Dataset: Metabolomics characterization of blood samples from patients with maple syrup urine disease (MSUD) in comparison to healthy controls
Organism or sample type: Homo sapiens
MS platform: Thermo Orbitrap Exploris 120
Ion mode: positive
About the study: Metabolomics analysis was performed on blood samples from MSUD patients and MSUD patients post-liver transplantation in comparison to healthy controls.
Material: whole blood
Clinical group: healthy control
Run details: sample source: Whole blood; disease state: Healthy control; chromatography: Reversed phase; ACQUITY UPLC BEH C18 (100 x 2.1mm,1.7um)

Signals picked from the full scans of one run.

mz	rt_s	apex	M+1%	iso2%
171.017	31	2.9e5	-	-
382.670	31	2.8e5	-	-
270.798	31	2.8e5	-	-
572.520	31	2.8e5	-	-
396.646	31	2.6e5	-	-
450.611	31	2.5e5	-	-
366.696	31	2.5e5	-	-
412.838	31	2.0e5	-	-
232.807	31	2.0e5	-	-
348.724	31	2.0e5	-	-
324.711	31	2.0e5	-	-
356.877	31	2.0e5	-	-
289.897	31	1.9e5	-	-
396.864	31	1.9e5	-	-
243.918	31	1.9e5	-	-
292.763	31	1.8e5	-	-
379.842	31	1.6e5	-	-
306.787	31	1.5e5	-	-
377.807	31	1.4e5	-	-
301.877	31	1.3e5	-	-
158.021	31	1.2e5	-	-
207.998	31	1.3e6	-	-
261.011	31	1.3e6	-	-
276.985	31	8.9e5	-	-
229.980	31	6.0e5	-	-
245.954	31	5.9e5	-	-
223.972	31	5.7e5	-	-
334.944	31	5.7e5	-	-
263.008	31	4.5e5	-	-
303.913	31	4.5e5	-	-
336.941	31	4.5e5	-	-
318.970	31	4.3e5	-	-
392.902	31	4.2e5	-	-
394.899	31	3.6e5	-	-
350.918	31	3.5e5	-	-
278.982	31	3.3e5	-	-
352.915	31	2.9e5	-	-
319.887	31	2.8e5	-	-
287.939	31	2.8e5	-	-
261.928	31	2.3e5	-	-
377.845	31	2.2e5	-	-
361.871	31	2.0e5	-	-
118.083	31	1.9e5	-	-
305.910	31	1.6e5	-	-
333.825	31	1.3e5	-	-
281.931	31	1.3e5	-	-
168.006	31	1.2e5	-	-
176.894	31	1.1e5	-	-
170.042	31	1.3e6	-	-
323.011	31	5.5e5	-	-
186.016	31	5.1e5	-	-
152.032	31	4.8e5	-	-
192.024	31	4.8e5	-	-
338.985	31	4.7e5	-	-
236.041	31	3.4e5	-	-
205.068	31	2.7e5	-	-
118.061	31	2.1e5	-	-
230.943	31	2.0e5	-	-
257.003	31	1.8e5	-	-
246.917	31	1.7e5	-	-
220.067	31	1.2e5	-	-
121.072	32	1.4e6	-	-
198.085	32	1.2e6	-	-
180.087	32	6.4e5	14	-
263.074	32	4.3e5	-	-
353.036	32	3.0e5	-	-
192.987	32	2.7e5	-	-
337.062	32	2.0e5	-	-
208.982	32	1.8e5	-	-
243.038	32	1.5e5	-	-
283.019	32	1.0e5	-	-
85.029	32	1.1e6	-	-
106.050	32	8.7e5	-	-
193.155	32	8.6e5	8	-
133.061	32	8.3e5	-	-
184.073	32	4.8e5	-	-
223.092	32	4.5e5	-	-
84.044	32	4.0e5	-	-
270.118	32	3.7e5	-	-
241.103	32	3.5e5	-	-
256.103	32	3.5e5	-	-
216.063	32	2.9e5	-	-
76.039	32	2.3e5	-	-
144.066	32	1.7e5	-	-
260.053	32	1.7e5	-	-
76.076	32	1.6e5	-	-
152.038	32	1.4e5	-	-
308.109	32	1.4e5	-	-
249.046	32	1.4e5	-	-
116.034	32	1.4e5	-	-
145.050	32	1.4e6	7	-
127.039	32	9.8e5	-	-
205.082	32	8.1e5	12	-
102.055	32	6.9e5	-	-
103.039	32	3.6e5	-	-
252.108	32	3.1e5	-	-
117.066	32	2.8e5	-	-
74.060	32	2.2e5	-	-
115.087	32	1.6e5	-	-
109.029	32	1.6e5	-	-
115.039	32	1.4e5	-	-
445.086	32	1.2e5	-	-
97.029	32	6.3e5	-	-
260.135	32	2.4e5	-	-
88.039	32	2.4e5	-	-
342.140	32	1.4e5	-	-
133.050	32	1.3e5	-	-
179.055	32	1.3e5	-	-
122.027	32	1.2e5	-	-
340.081	32	1.2e5	-	-
187.000	33	6.8e5	-	-
225.016	33	4.0e5	-	-
94.065	33	3.1e5	-	-
160.097	33	2.6e5	-	-
166.053	33	2.5e5	-	-
212.043	33	2.4e5	-	-
243.026	33	2.3e5	-	-
191.066	33	1.9e5	-	-
447.068	33	1.8e5	-	-
115.063	33	1.6e5	-	-
282.279	33	1.4e5	-	-
113.071	33	1.2e5	-	-
362.985	33	1.1e5	-	-
183.086	33	1.1e5	-	-
117.055	33	3.3e5	-	-
171.005	33	3.2e5	-	-
168.990	33	2.8e5	-	-
265.023	33	2.5e5	-	-
274.014	33	2.2e5	-	-
167.049	33	1.8e5	-	-
432.171	33	1.7e5	-	-
182.048	33	1.2e5	-	-
262.140	33	1.2e5	-	-
273.049	33	1.2e5	-	-
476.161	33	1.1e5	-	-
456.182	33	1.1e5	-	-
255.232	33	1.1e5	-	-
462.182	33	1.1e5	-	-
138.055	33	1.3e6	-	-
134.045	33	1.2e6	-	-
341.003	33	4.3e5	-	-
84.081	33	3.3e5	-	-
177.087	33	2.8e5	-	-
490.177	33	2.2e5	-	-
246.145	33	2.2e5	-	-
511.109	33	1.4e5	-	-
262.103	33	1.4e5	-	-
645.127	33	1.3e5	-	-
242.125	33	1.2e5	-	-
360.150	33	9.0e5	-	-
332.057	33	7.9e5	-	-
406.157	33	6.9e5	-	-
365.105	33	4.0e5	-	-
381.079	33	3.4e5	-	-
383.965	33	2.6e5	-	-
310.113	33	2.4e5	-	-
245.061	33	2.2e5	-	-
297.082	33	2.1e5	-	-
284.080	33	2.0e5	-	-
347.168	33	1.4e5	-	-
308.091	33	1.4e5	-	-
317.056	34	3.7e5	-	-
489.115	34	3.2e5	-	-
526.073	34	2.8e5	-	-
405.009	34	2.4e5	-	-
269.124	34	1.6e5	-	-
250.153	34	1.5e5	-	-
83.086	34	1.3e5	-	-
178.017	34	1.3e5	-	-
338.065	34	1.0e5	-	-
104.071	34	1.1e6	-	-
468.194	34	2.9e5	-	-
406.042	34	1.3e5	-	-
170.033	34	1.2e5	-	-
133.074	34	1.1e6	-	-
263.087	34	9.7e5	13	-
333.052	34	5.7e5	-	-
344.014	34	4.8e5	-	-
242.113	34	4.5e5	-	-
323.145	34	4.1e5	-	-
477.079	34	3.8e5	-	-
121.065	34	3.3e5	-	-
443.986	34	2.6e5	-	-
245.136	34	2.0e5	-	-
91.057	34	1.9e5	-	-
688.126	34	1.7e5	-	-
736.078	34	1.1e5	-	-
113.024	34	1.1e5	-	-
263.146	34	1.0e6	-	-
381.986	34	8.2e5	-	-
769.170	34	4.1e5	-	-
421.157	34	3.5e5	-	-
293.039	34	2.1e5	-	-
130.069	34	1.8e5	-	-
73.525	34	1.6e5	-	-
143.033	34	1.4e5	-	-
607.158	34	1.4e5	-	-
691.011	34	1.2e5	-	-
154.059	34	1.2e5	-	-
293.069	35	6.2e5	-	-
